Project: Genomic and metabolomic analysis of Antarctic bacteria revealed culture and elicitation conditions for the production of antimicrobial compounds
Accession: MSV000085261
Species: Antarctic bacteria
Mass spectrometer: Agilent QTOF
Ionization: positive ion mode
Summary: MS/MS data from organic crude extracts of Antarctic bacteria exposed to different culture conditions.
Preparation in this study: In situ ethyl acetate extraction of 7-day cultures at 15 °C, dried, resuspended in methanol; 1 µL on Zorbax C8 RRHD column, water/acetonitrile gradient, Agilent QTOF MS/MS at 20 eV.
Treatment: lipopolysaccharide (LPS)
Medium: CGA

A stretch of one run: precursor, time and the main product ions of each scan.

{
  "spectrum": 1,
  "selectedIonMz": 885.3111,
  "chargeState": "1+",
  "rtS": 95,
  "peakList": [[56.0329,10],[58.0465,7],[84.0174,9],[115.0453,4],[127.0470,6],[136.9782,25],[140.0744,5],[141.0560,4],[158.0807,4],[162.9645,6],[194.0170,27],[201.9991,9],[217.9903,8],[219.0199,16],[244.9896,7],[254.9636,10],[259.0105,8],[277.0295,5],[280.9322,20],[285.0112,17],[302.0317,18],[303.0191,29],[304.0229,12],[354.9965,4],[419.9940,5],[437.0118,6],[438.0058,100],[439.0073,19]]
}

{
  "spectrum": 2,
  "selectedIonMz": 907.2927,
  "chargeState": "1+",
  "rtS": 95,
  "peakList": [[136.9748,3],[158.0748,4],[180.0555,11],[194.0174,9],[198.0548,11],[211.0377,3],[215.0078,13],[258.9677,5],[258.9980,9],[261.0003,5],[280.9227,3],[301.9233,5],[316.0239,34],[320.9095,6],[335.0432,3],[341.0167,3],[342.0122,81],[343.0135,21],[385.9182,4],[441.9747,6],[442.9707,4],[458.9824,5],[459.9790,100],[460.9796,29],[461.9817,11],[477.9804,32],[478.9873,12],[499.0760,6]]
}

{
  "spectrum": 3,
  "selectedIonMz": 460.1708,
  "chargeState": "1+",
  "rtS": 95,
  "peakList": [[53.0206,6],[54.9997,7],[56.0326,11],[57.0152,9],[58.0469,14],[68.0264,2],[69.0463,3],[70.0425,39],[81.0072,43],[84.0156,2],[88.0482,9],[96.0517,4],[106.9786,14],[108.0449,2],[108.9938,18],[114.0532,8],[135.9969,5],[136.0289,3],[136.9800,100],[137.9837,5],[146.9980,3],[164.0157,2],[192.0039,3],[194.0073,2]]
}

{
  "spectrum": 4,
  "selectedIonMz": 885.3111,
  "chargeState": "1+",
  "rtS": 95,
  "peakList": [[56.0320,9],[74.0384,5],[84.0175,12],[136.9790,28],[141.0587,9],[158.0781,5],[176.0152,6],[193.0345,12],[194.0182,27],[195.0220,6],[201.9985,6],[211.0356,5],[219.0235,10],[219.9904,6],[244.9938,10],[254.9670,11],[259.0015,8],[277.0306,5],[280.9347,13],[285.0119,20],[302.0302,14],[303.0166,43],[304.0245,8],[363.9478,5],[382.9807,8],[437.0082,7],[438.0049,100],[439.0124,22]]
}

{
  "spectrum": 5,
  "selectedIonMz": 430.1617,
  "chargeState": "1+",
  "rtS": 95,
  "peakList": [[53.0215,11],[55.0002,17],[56.0315,21],[57.0146,7],[58.0100,4],[58.0462,22],[59.0486,2],[68.0280,4],[74.0366,4],[75.0681,3],[81.0076,42],[82.0116,6],[84.0170,6],[85.0196,2],[86.0328,4],[101.0380,5],[106.9806,4],[108.9924,17],[136.9797,100],[137.9808,4],[141.0573,4],[177.0044,3]]
}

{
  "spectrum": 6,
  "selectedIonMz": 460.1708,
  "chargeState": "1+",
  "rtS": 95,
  "peakList": [[51.0058,2],[53.0202,8],[54.9992,12],[56.0311,20],[57.0150,12],[58.0091,3],[58.0158,3],[58.0461,18],[68.0286,4],[70.0420,54],[81.0065,39],[82.0088,3],[84.0200,6],[88.0457,13],[96.0493,9],[100.0332,3],[108.9928,19],[109.9977,2],[114.0520,6],[135.9966,10],[136.9791,100],[137.9836,7],[138.9785,2],[147.9851,3],[164.0159,3],[192.0012,2],[246.9220,3],[454.6953,2]]
}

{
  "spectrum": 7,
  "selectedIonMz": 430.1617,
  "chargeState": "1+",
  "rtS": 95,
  "peakList": [[53.0210,10],[55.0000,9],[55.9948,3],[56.0301,11],[57.0148,15],[58.0084,2],[58.0462,38],[70.0440,2],[75.0683,3],[81.0070,57],[84.0159,11],[84.0534,4],[85.0205,4],[86.0303,7],[92.0179,4],[101.0381,3],[106.9785,24],[108.9934,32],[115.0481,4],[136.9787,100],[137.9768,6],[141.0573,2],[169.0305,3],[177.0430,2],[178.0202,2],[191.9973,3],[205.0256,2]]
}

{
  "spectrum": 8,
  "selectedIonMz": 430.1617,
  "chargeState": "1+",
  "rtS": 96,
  "peakList": [[53.0212,9],[54.9995,11],[56.0305,9],[57.0145,6],[58.0460,28],[70.0424,2],[75.0654,2],[81.0078,30],[84.0167,5],[85.0478,3],[87.0364,2],[91.0216,2],[101.0380,3],[106.9784,9],[108.9922,25],[109.9951,3],[113.0339,3],[113.0542,3],[135.9944,3],[136.9789,100],[137.9792,12],[191.9989,4]]
}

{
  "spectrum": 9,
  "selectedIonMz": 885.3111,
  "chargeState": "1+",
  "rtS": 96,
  "peakList": [[56.0495,9],[84.0425,6],[137.0228,16],[141.1008,13],[158.1266,7],[163.0127,6],[176.0685,7],[193.0946,5],[194.0784,21],[218.0605,6],[219.0916,12],[220.0608,8],[245.0694,8],[255.0454,14],[259.0895,7],[277.1172,9],[281.0200,15],[285.0962,12],[294.1391,6],[302.1240,13],[303.1133,23],[304.1130,8],[355.1042,5],[364.0548,6],[420.1346,6],[438.1432,100],[439.1432,22],[440.1422,9]]
}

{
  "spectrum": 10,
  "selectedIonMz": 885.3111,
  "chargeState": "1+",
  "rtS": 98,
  "peakList": [[74.0589,5],[101.0708,4],[137.0228,16],[163.0173,8],[176.0717,9],[194.0807,12],[202.0652,8],[218.0601,8],[219.0908,9],[220.0705,7],[246.0595,4],[255.0458,12],[259.0848,9],[277.1135,5],[281.0245,16],[285.1015,20],[294.1396,6],[302.1245,10],[303.1125,26],[304.1147,6],[310.0895,4],[338.0740,6],[355.1122,4],[381.0892,4],[383.0966,8],[420.1280,5],[438.1472,100],[439.1438,21]]
}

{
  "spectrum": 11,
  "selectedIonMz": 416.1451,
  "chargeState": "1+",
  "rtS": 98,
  "peakList": [[53.0217,19],[55.0001,26],[56.0300,5],[58.0464,11],[70.0056,3],[70.0417,9],[70.9899,3],[74.0354,3],[81.0075,61],[95.0177,2],[104.0148,6],[106.0143,3],[106.9782,14],[108.9945,29],[109.9957,3],[123.0052,75],[124.0074,5],[124.0435,4],[125.0079,4],[126.0596,3],[135.9928,4],[136.9794,100],[137.9812,6],[147.9894,3],[150.0071,28],[151.0098,4],[177.9915,7],[192.9969,2]]
}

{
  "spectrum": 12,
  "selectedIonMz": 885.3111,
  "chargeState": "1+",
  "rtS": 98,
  "peakList": [[56.0308,10],[58.0458,6],[127.0466,4],[136.9783,23],[141.0552,6],[162.9658,6],[176.0140,5],[194.0164,8],[195.0193,5],[217.9907,12],[219.0219,13],[219.9964,4],[244.9929,11],[254.9663,16],[259.0048,8],[277.0318,4],[280.9342,20],[285.0125,15],[302.0336,8],[303.0175,28],[336.9857,4],[354.9904,5],[382.9764,5],[419.9977,7],[420.9966,7],[438.0084,100],[439.0095,28],[440.0156,4]]
}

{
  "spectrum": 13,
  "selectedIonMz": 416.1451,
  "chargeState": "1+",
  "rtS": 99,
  "peakList": [[53.0210,14],[55.0001,12],[58.0057,3],[58.0451,9],[60.0224,3],[70.0428,5],[71.0372,3],[74.0354,4],[81.0069,71],[84.0416,2],[85.0480,3],[98.0505,3],[100.0045,4],[101.0360,4],[104.0148,3],[106.9770,19],[108.9919,26],[123.0047,62],[124.0072,6],[125.0027,3],[132.0010,4],[135.9939,5],[136.9788,100],[137.9812,9],[147.9933,2],[150.0064,25],[151.0086,5],[204.0074,4]]
}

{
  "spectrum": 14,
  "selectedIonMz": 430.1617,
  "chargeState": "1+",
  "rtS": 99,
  "peakList": [[53.0218,13],[54.9990,14],[55.0082,4],[55.9944,5],[56.0313,7],[57.0149,7],[58.0457,31],[59.0289,2],[70.0415,10],[81.0069,46],[82.0091,5],[84.0168,5],[84.0512,5],[85.0459,6],[86.0329,6],[99.0363,2],[101.0367,2],[106.9766,14],[107.9767,3],[108.9929,29],[109.9946,4],[136.9796,100],[137.9796,10],[146.9901,3],[164.0097,3],[165.0086,2],[173.0605,2],[203.0107,3]]
}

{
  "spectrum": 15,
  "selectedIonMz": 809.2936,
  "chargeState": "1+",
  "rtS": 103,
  "peakList": [[56.0473,10],[72.0789,10],[98.0921,23],[179.1136,46],[180.1090,10],[259.0966,11],[297.0544,10],[316.1307,10],[328.1226,40],[339.1113,45],[342.1101,12],[372.1483,23],[373.1470,12],[377.0912,11],[380.1006,10],[380.1371,13],[403.0731,12],[415.0704,18],[434.1441,10],[456.1183,12],[456.1379,11],[457.1183,100],[458.1271,13],[459.1180,19],[460.1270,21],[461.1261,21],[673.2686,13],[674.3107,11]]
}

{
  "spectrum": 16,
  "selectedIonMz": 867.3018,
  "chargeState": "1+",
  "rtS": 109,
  "peakList": [[58.0642,17],[84.0419,13],[137.0238,42],[163.0187,17],[176.0672,14],[192.0662,9],[193.0964,9],[194.0815,18],[202.0675,9],[218.0616,29],[219.0914,25],[220.0585,10],[245.0670,20],[255.0438,37],[259.0823,10],[277.1151,12],[281.0212,32],[285.1026,58],[286.1061,9],[294.1393,13],[302.1252,23],[303.1151,50],[304.1085,10],[338.0736,14],[381.0832,11],[437.1436,9],[438.1458,100],[439.1501,21]]
}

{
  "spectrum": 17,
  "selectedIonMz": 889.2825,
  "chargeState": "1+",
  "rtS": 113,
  "peakList": [[158.9678,4],[180.0689,7],[192.0219,6],[198.0036,8],[215.0376,9],[216.0351,7],[272.0421,5],[316.0568,100],[317.0597,24],[324.0342,3],[342.0465,8],[360.9810,4],[380.9844,4],[402.9791,10],[414.9839,4],[415.0366,3],[416.0005,5],[442.0172,12],[442.9930,4],[452.0473,6],[459.0178,5],[460.0260,100],[461.0339,19],[462.0226,4],[486.0157,4],[617.1193,15],[618.1175,9],[619.1041,3]]
}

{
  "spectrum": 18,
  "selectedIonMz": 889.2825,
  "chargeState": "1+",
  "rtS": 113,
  "peakList": [[115.0492,5],[123.0584,4],[136.9902,3],[158.9778,3],[180.0664,7],[198.0036,3],[215.0260,16],[256.0235,3],[277.0494,3],[301.9511,4],[316.0550,75],[317.0560,17],[319.9599,4],[337.0252,3],[342.0406,4],[359.9805,5],[385.9573,4],[402.9790,13],[404.9870,3],[408.0172,6],[442.0172,7],[443.0096,7],[452.0350,8],[459.0212,4],[460.0248,100],[461.0223,29],[462.0274,5],[617.1048,12]]
}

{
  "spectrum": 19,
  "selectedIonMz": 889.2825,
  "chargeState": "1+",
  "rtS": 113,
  "peakList": [[141.0676,2],[158.9684,5],[162.0608,5],[214.0036,3],[215.0281,7],[215.9745,3],[246.9976,3],[299.0338,4],[301.9535,3],[316.0555,58],[317.0592,21],[318.0651,3],[324.0343,6],[325.0154,5],[342.0474,7],[377.0041,3],[385.9598,4],[402.9814,7],[438.0640,3],[442.0204,8],[453.0395,4],[459.0266,5],[460.0226,100],[461.0285,19],[462.0252,4],[574.0950,3],[617.1069,15],[618.1260,4]]
}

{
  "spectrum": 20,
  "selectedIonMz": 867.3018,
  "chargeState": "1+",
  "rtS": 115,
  "peakList": [[56.0354,10],[58.0509,7],[84.0238,7],[136.9921,27],[141.0680,9],[162.9801,6],[176.0280,8],[192.0196,7],[193.0571,5],[194.0363,21],[202.0182,9],[218.0142,9],[219.0432,12],[220.0090,7],[245.0150,17],[246.0090,6],[254.9846,20],[276.0693,5],[277.0565,6],[280.9610,35],[285.0398,41],[294.0734,7],[302.0584,8],[303.0461,31],[420.0328,9],[438.0461,100],[439.0469,17],[440.0462,6]]
}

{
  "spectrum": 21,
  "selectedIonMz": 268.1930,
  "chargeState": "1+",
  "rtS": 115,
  "peakList": [[51.0122,26],[53.0273,14],[65.0236,41],[66.0316,21],[77.0201,57],[78.0266,16],[80.0316,41],[89.0156,14],[91.0318,79],[93.0347,23],[107.0359,31],[115.0274,9],[117.0301,27],[118.0383,100],[127.0239,16],[128.0280,20],[129.0384,30],[130.0320,11],[139.0204,11],[140.0183,18],[154.0276,16],[166.0285,44],[167.0359,97],[168.0400,63],[169.0433,11],[181.0257,11],[182.0481,23],[183.0483,17]]
}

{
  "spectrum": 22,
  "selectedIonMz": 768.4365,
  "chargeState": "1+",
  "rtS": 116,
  "peakList": [[121.0337,34],[151.0514,23],[215.0638,22],[239.1309,18],[313.1673,100],[340.1579,22],[368.1952,34],[370.1926,43],[376.2143,20],[377.2189,17],[396.1976,17],[400.2024,91],[401.2081,17],[406.2297,42],[422.2237,31],[427.2177,17],[432.2444,17],[445.2885,20],[450.2505,45],[451.2521,35],[469.2234,31],[487.2350,80],[497.2632,23],[505.2827,20],[520.2977,26],[521.2978,20],[532.3140,43],[646.3730,28]]
}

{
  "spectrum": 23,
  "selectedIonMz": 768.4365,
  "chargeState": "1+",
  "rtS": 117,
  "peakList": [[84.0782,33],[152.0509,41],[195.0756,33],[268.1259,31],[282.1324,51],[298.1293,38],[313.1673,100],[341.1974,45],[370.1965,32],[376.2202,46],[390.2180,64],[391.2196,61],[400.1991,77],[406.2227,52],[422.2171,33],[424.2397,39],[428.2354,82],[432.2407,31],[440.2120,61],[450.2592,45],[457.2171,45],[467.2478,32],[469.2214,40],[483.1971,32],[485.2484,30],[487.2376,74],[528.1727,32],[694.3998,42]]
}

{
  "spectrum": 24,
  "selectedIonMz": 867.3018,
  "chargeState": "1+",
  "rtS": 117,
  "peakList": [[56.0736,18],[58.0898,16],[101.1136,17],[124.1290,11],[137.0816,43],[141.1606,11],[163.0881,18],[194.1644,29],[218.1560,20],[219.1857,38],[232.2045,10],[245.1763,33],[246.1586,14],[255.1585,35],[259.1997,18],[280.1431,10],[280.1605,11],[281.1475,52],[283.1636,10],[285.2256,48],[302.2546,18],[303.2437,45],[304.2393,14],[364.2159,10],[420.3171,17],[438.3366,100],[439.3384,39],[440.3350,10]]
}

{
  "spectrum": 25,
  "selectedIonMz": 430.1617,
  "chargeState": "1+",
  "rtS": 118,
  "peakList": [[52.9829,15],[54.9602,22],[54.9968,47],[55.9914,32],[58.0078,42],[58.9906,9],[66.9959,46],[69.0109,14],[75.9812,14],[76.9820,10],[78.9969,29],[80.9761,63],[81.0119,43],[83.9897,8],[90.9992,33],[93.0148,21],[95.0293,18],[105.0167,20],[106.9599,9],[107.0331,15],[108.9746,39],[109.0473,9],[119.0344,25],[121.0514,11],[131.0361,8],[133.0536,8],[136.9787,100],[137.9826,10]]
}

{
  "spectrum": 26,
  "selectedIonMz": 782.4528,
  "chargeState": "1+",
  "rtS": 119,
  "peakList": [[83.0353,20],[121.0300,20],[197.0682,22],[204.0887,32],[214.1360,18],[238.1468,27],[243.1452,28],[327.2625,85],[365.2941,31],[384.3117,29],[386.3122,22],[391.3080,22],[396.3044,26],[396.3264,23],[402.3449,19],[414.3373,70],[415.3461,36],[422.3392,30],[432.3720,31],[440.3232,24],[450.3914,20],[451.3853,20],[452.3861,27],[496.4167,20],[501.4086,100],[643.6176,21],[660.6351,25],[721.7324,18]]
}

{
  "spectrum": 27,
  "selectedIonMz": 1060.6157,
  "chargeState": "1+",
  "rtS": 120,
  "peakList": [[167.8621,9],[279.1053,10],[351.1947,10],[408.2052,10],[462.2485,20],[493.2043,9],[509.2664,20],[590.2805,12],[632.3439,9],[676.2950,13],[719.3156,9],[742.2706,9],[777.3494,13],[812.3777,11],[873.4783,10],[917.4575,9],[988.4820,10],[989.4817,34],[1016.4730,90],[1017.4772,100],[1018.4813,34],[1019.4633,18],[1019.4956,10],[1032.5101,17],[1033.5156,69],[1034.5114,29],[1035.4806,14],[1044.4897,11]]
}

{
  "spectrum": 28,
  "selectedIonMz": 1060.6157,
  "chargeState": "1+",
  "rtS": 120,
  "peakList": [[252.0907,7],[292.1592,6],[427.2515,10],[462.2433,14],[462.2652,6],[464.1996,6],[513.2516,8],[634.3015,6],[665.2753,8],[719.3304,7],[731.4072,6],[832.4072,11],[857.4191,9],[917.4474,6],[931.4616,9],[988.4734,24],[989.4883,15],[990.4770,10],[990.5036,8],[991.4211,8],[1016.4742,100],[1017.4666,71],[1018.4734,33],[1019.4716,8],[1032.4879,34],[1033.4989,43],[1042.4835,14],[1044.4504,6]]
}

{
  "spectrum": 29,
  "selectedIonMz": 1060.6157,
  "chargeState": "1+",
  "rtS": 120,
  "peakList": [[279.1097,5],[462.2544,6],[519.2563,9],[578.2783,5],[606.3311,4],[634.2856,9],[691.3027,6],[743.3241,5],[833.4391,9],[917.4114,6],[931.4484,9],[931.4771,9],[932.4697,7],[973.4885,5],[988.4817,22],[989.4829,11],[998.4550,5],[1016.4702,100],[1017.4724,53],[1018.4802,15],[1019.4553,5],[1032.4904,29],[1033.4979,23],[1034.4929,8],[1042.4797,7],[1043.4921,6],[1044.4868,5],[1060.6201,5]]
}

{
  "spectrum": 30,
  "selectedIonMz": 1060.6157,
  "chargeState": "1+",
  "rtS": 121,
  "peakList": [[335.1631,8],[462.2473,7],[563.2643,6],[692.3089,8],[719.3603,6],[747.3483,6],[832.4008,9],[832.4302,7],[833.4048,7],[862.4089,7],[876.4329,9],[888.3974,6],[917.4653,8],[931.4753,7],[961.4689,7],[988.4838,25],[989.4816,16],[998.4638,9],[998.4939,8],[1016.4801,100],[1017.4706,62],[1017.5147,30],[1018.4888,15],[1032.4963,24],[1033.4969,24],[1034.5035,10],[1042.4828,11],[1043.4948,8]]
}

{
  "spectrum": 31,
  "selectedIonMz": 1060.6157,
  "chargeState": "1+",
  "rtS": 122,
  "peakList": [[318.0949,9],[422.1679,10],[462.2555,28],[519.2629,9],[533.1792,12],[717.3008,9],[888.4189,10],[902.4093,9],[915.4220,10],[931.4647,10],[962.3083,9],[988.4654,21],[988.5036,20],[989.4702,28],[990.4760,11],[999.4372,11],[1016.4800,100],[1017.4741,77],[1018.4649,30],[1018.5050,14],[1019.4681,15],[1020.4753,9],[1032.5074,34],[1033.5160,40],[1034.4958,9],[1035.4801,12],[1042.4854,20],[1043.4695,10]]
}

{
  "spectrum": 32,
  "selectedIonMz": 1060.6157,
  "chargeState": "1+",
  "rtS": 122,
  "peakList": [[274.1438,2],[349.2123,3],[448.2711,2],[464.2957,2],[563.3173,2],[568.3325,2],[719.4199,2],[732.4801,2],[776.4601,2],[859.4818,2],[917.5339,3],[931.5865,4],[961.5781,2],[962.5861,2],[970.5507,2],[988.5859,9],[989.5713,4],[989.6140,2],[1016.5818,35],[1017.5931,25],[1018.5842,4],[1019.5920,2],[1032.6104,11],[1033.6158,7],[1034.6056,2],[1034.6680,2],[1042.6063,2],[1060.6116,100]]
}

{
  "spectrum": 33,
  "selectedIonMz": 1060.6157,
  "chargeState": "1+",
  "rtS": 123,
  "peakList": [[292.2444,5],[349.2748,5],[464.3306,4],[519.3518,6],[533.4263,8],[578.4468,4],[634.4830,5],[802.6318,7],[815.6345,5],[820.5899,8],[931.7292,8],[933.7319,4],[960.7291,5],[988.7656,16],[989.7772,12],[989.8287,5],[990.7560,5],[998.7437,5],[1016.7633,100],[1017.7654,53],[1018.7695,18],[1020.7625,5],[1032.7955,22],[1033.7916,17],[1033.8356,9],[1034.7899,5],[1042.7931,6],[1043.7832,9]]
}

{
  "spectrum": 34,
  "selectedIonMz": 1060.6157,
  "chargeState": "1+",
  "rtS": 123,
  "peakList": [[279.1963,7],[363.2885,7],[365.2667,8],[445.3482,7],[499.3058,7],[533.4420,7],[561.4549,7],[590.3889,6],[772.8690,8],[833.6690,8],[875.6552,7],[889.6735,10],[891.6615,9],[906.6656,7],[919.6655,6],[988.7648,24],[989.7635,13],[990.7631,6],[1016.7619,100],[1017.7678,90],[1018.7479,23],[1018.7745,17],[1020.7384,6],[1032.7931,27],[1033.7975,29],[1033.8296,25],[1042.7632,11],[1043.7842,7]]
}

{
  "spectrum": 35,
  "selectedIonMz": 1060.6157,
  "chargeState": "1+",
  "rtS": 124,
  "peakList": [[214.9752,7],[338.2403,5],[447.3227,8],[533.4296,8],[568.3691,6],[732.3769,8],[747.5781,6],[833.6642,5],[889.6815,6],[907.7014,6],[931.7266,12],[932.7578,5],[942.7771,11],[959.7107,7],[961.7311,6],[988.7645,19],[989.7551,14],[989.7904,8],[1016.7718,78],[1017.7695,100],[1018.7615,12],[1018.8171,10],[1019.7684,9],[1032.8105,27],[1033.7994,26],[1034.7860,11],[1042.7928,20],[1043.7881,9]]
}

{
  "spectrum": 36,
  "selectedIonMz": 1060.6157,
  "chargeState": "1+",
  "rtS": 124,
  "peakList": [[308.2419,9],[432.2719,7],[448.3529,7],[464.3570,5],[591.4033,8],[634.4818,9],[719.5547,6],[720.5389,7],[773.6006,6],[818.6225,11],[832.6320,8],[833.6235,6],[846.6601,6],[889.6766,5],[931.7294,7],[932.7347,7],[988.7549,39],[989.7664,10],[1016.7603,100],[1017.7661,57],[1018.7546,18],[1019.6642,6],[1019.7728,9],[1032.7888,40],[1033.7921,26],[1033.8297,13],[1034.7899,11],[1043.7784,12]]
}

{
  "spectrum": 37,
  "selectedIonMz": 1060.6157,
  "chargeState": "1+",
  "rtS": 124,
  "peakList": [[292.2536,7],[462.3893,6],[502.3721,6],[519.4249,7],[620.4138,5],[719.5385,7],[757.6649,8],[828.5988,6],[832.6463,8],[890.6612,5],[917.6938,9],[931.7379,9],[932.7352,16],[961.7513,5],[988.7667,23],[989.7693,9],[990.7815,7],[1016.7643,100],[1017.7642,74],[1018.7622,18],[1019.7538,6],[1025.7214,6],[1032.8046,22],[1033.7881,23],[1033.8511,7],[1034.8052,8],[1042.7671,11],[1043.7583,7]]
}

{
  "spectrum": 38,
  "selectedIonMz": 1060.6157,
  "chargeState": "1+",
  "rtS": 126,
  "peakList": [[376.2683,5],[389.2863,6],[451.8098,6],[504.3703,5],[521.3738,8],[522.3745,5],[590.4466,5],[616.4642,5],[618.5198,6],[628.4627,5],[706.1674,7],[719.5395,8],[931.7623,7],[932.7424,6],[959.7521,5],[972.7461,5],[988.7631,21],[989.7812,16],[1016.7777,100],[1017.7773,80],[1018.7776,27],[1032.8008,35],[1033.8058,34],[1034.8213,10],[1042.7811,6],[1042.8193,6],[1043.7948,5],[1043.8328,7]]
}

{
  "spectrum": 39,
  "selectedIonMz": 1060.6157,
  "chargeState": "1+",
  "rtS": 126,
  "peakList": [[251.1543,5],[320.2505,6],[417.3112,6],[448.3707,5],[462.3673,12],[519.4001,5],[533.4295,5],[561.4461,5],[566.4040,5],[832.6343,8],[860.6337,5],[917.7140,8],[931.7386,7],[932.7294,8],[933.7131,6],[988.7534,20],[989.7538,26],[990.7560,9],[999.7645,5],[1016.7625,100],[1017.7592,79],[1018.7674,37],[1032.7893,49],[1033.7902,32],[1034.7950,10],[1034.8362,5],[1043.7739,5],[1043.8386,6]]
}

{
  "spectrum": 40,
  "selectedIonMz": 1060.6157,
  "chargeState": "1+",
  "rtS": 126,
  "peakList": [[151.1215,6],[278.2000,6],[363.2974,7],[393.2903,5],[462.3881,9],[517.4006,6],[618.5010,5],[719.5462,8],[816.6511,5],[820.6379,6],[833.6533,8],[875.6547,6],[917.7242,8],[918.7385,5],[931.7236,6],[988.7736,34],[989.7943,19],[1016.7802,92],[1017.7767,100],[1018.7745,23],[1019.7806,5],[1032.8118,43],[1033.8179,19],[1034.7944,6],[1034.8201,5],[1042.7970,15],[1043.7780,11],[1043.8378,5]]
}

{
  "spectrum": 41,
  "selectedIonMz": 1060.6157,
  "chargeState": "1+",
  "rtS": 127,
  "peakList": [[204.0454,6],[462.3945,10],[463.3937,5],[602.4404,5],[609.4774,5],[632.5306,6],[719.5521,7],[760.5757,5],[832.6506,5],[832.6962,5],[844.6179,8],[862.6971,6],[915.7391,5],[931.7402,7],[933.7234,15],[988.7780,12],[989.8084,14],[1014.8215,5],[1016.7905,100],[1017.7972,81],[1018.7876,14],[1019.8112,5],[1032.8270,28],[1033.8293,28],[1034.8173,12],[1043.8458,5],[1044.8071,6],[1044.8506,5]]
}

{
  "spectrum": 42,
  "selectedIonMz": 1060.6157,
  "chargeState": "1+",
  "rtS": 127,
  "peakList": [[294.1130,2],[392.2217,1],[421.2359,1],[447.2863,2],[462.2884,1],[462.3099,2],[521.3105,1],[533.3395,2],[651.4021,1],[889.5022,1],[931.5778,1],[934.5349,1],[972.5654,1],[988.5889,4],[988.6273,3],[989.5869,2],[990.5916,2],[1016.5882,31],[1017.5895,19],[1018.5875,6],[1019.5800,1],[1032.6078,11],[1033.6218,5],[1034.5999,2],[1042.5983,3],[1043.5762,2],[1044.6097,1],[1060.6132,100]]
}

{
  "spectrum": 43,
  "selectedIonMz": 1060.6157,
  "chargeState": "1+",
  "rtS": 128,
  "peakList": [[119.0507,2],[166.0640,2],[281.1599,2],[462.3006,3],[463.2560,2],[491.2662,2],[494.2722,2],[509.2904,2],[522.2765,2],[634.3896,2],[902.5258,3],[917.5398,2],[931.5642,2],[932.5610,4],[933.5739,2],[988.5896,7],[989.5865,4],[989.6282,2],[990.5807,2],[1016.5850,44],[1017.5892,19],[1018.5874,12],[1032.6239,12],[1033.6223,10],[1034.6080,2],[1042.6097,3],[1043.5851,2],[1060.6143,100]]
}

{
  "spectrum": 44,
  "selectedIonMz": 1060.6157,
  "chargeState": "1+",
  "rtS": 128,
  "peakList": [[462.2944,4],[463.3015,1],[634.3728,1],[646.3431,2],[719.4173,2],[818.4897,1],[832.4950,2],[887.4832,2],[917.5535,2],[931.5578,5],[933.5377,2],[934.5475,1],[988.5885,8],[989.5789,4],[990.5768,3],[998.5886,2],[1016.5840,30],[1017.5933,22],[1018.5815,7],[1019.5992,1],[1032.6138,11],[1032.7388,1],[1033.6152,6],[1034.6245,2],[1042.5942,4],[1042.6224,3],[1043.5845,3],[1060.6146,100]]
}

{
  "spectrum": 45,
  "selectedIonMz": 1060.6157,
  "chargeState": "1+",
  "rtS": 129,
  "peakList": [[414.2451,1],[462.2965,2],[519.3176,1],[533.3229,2],[601.3274,1],[617.3213,1],[702.3848,2],[788.4304,1],[800.4404,1],[833.4863,1],[847.4645,2],[918.5333,1],[931.5368,2],[935.5408,1],[972.5545,1],[988.5837,6],[989.5889,4],[990.5946,2],[1016.5914,36],[1016.7189,2],[1017.5918,22],[1018.5909,8],[1032.6201,10],[1033.6235,6],[1034.6071,1],[1042.6122,3],[1043.5928,3],[1060.6152,100]]
}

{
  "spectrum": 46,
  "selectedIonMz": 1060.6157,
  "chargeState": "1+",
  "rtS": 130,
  "peakList": [[195.0602,1],[363.2317,2],[364.1429,1],[386.2118,2],[444.2852,1],[462.3038,2],[507.3202,2],[533.3291,2],[634.3712,1],[644.3508,2],[686.3870,1],[747.4362,1],[859.5347,1],[932.5598,1],[933.5423,3],[934.5437,2],[988.5992,6],[989.5831,3],[990.5942,2],[1016.5928,36],[1017.5865,25],[1018.5886,6],[1032.6123,11],[1033.6167,8],[1034.6337,2],[1042.5924,4],[1043.6068,2],[1060.6157,100]]
}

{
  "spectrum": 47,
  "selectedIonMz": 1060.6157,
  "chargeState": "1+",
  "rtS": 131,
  "peakList": [[251.1294,2],[281.0902,2],[299.1157,1],[521.2938,2],[527.2183,1],[557.2034,2],[566.3058,2],[691.4029,2],[735.3967,2],[760.4637,2],[828.4830,1],[832.5003,2],[859.4930,1],[877.5286,2],[889.5052,3],[920.5201,2],[961.5557,2],[988.5908,5],[989.5878,3],[989.6370,2],[1016.5875,47],[1017.5946,25],[1018.5851,7],[1032.6102,12],[1033.6199,11],[1034.6111,3],[1042.5931,4],[1060.6134,100]]
}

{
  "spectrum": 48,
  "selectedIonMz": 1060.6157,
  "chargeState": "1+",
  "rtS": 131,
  "peakList": [[166.1012,1],[367.1355,2],[368.1353,1],[453.1618,3],[462.2979,4],[533.3370,2],[632.4022,2],[720.4039,2],[832.4947,2],[833.4977,1],[889.5380,1],[931.5640,2],[961.5668,1],[988.5963,6],[989.5922,4],[990.5706,1],[998.5730,2],[1016.5882,36],[1017.5869,19],[1018.5886,7],[1019.5779,2],[1032.6136,8],[1033.6101,9],[1034.6124,2],[1042.5935,4],[1042.6254,1],[1043.5781,2],[1060.6144,100]]
}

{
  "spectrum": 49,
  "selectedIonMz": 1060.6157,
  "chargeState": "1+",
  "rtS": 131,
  "peakList": [[235.0982,2],[269.0915,3],[545.2858,2],[601.2913,2],[663.3266,2],[719.3998,2],[720.4160,2],[802.5161,2],[827.4673,2],[833.4931,3],[863.5005,2],[871.4849,2],[917.5354,2],[931.5472,2],[988.5798,9],[989.6050,2],[990.5956,4],[998.5740,3],[1014.6035,2],[1016.5876,28],[1017.5874,26],[1018.5834,10],[1018.6567,2],[1032.6167,14],[1033.6238,7],[1034.6523,2],[1042.5961,4],[1060.6155,100]]
}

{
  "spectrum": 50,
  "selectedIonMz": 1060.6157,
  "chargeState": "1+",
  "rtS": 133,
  "peakList": [[320.1710,1],[464.2839,1],[519.3191,2],[521.2744,2],[590.3489,2],[790.4461,2],[821.4703,2],[843.4594,1],[846.5266,2],[863.5348,2],[875.5015,1],[917.5437,2],[931.5654,3],[932.5625,1],[988.5859,6],[989.5884,4],[990.5767,2],[1015.5826,1],[1016.5886,34],[1017.5911,26],[1018.5957,7],[1019.5781,2],[1032.6185,13],[1033.6163,6],[1034.5931,1],[1042.5973,4],[1043.5978,2],[1060.6169,100]]
}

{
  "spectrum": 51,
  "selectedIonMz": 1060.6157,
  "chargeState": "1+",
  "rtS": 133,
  "peakList": [[308.1549,2],[462.2914,4],[464.2625,2],[636.2976,2],[791.4366,2],[818.5349,2],[832.5026,3],[863.5123,2],[889.5333,2],[917.5345,2],[931.5569,2],[932.5729,2],[973.5891,2],[988.5878,6],[989.5797,4],[989.6106,4],[999.5633,1],[1016.5881,42],[1017.5899,29],[1018.5912,9],[1019.5750,2],[1032.6124,12],[1033.6111,10],[1034.6178,4],[1035.6167,2],[1042.6102,3],[1043.5806,2],[1060.6147,100]]
}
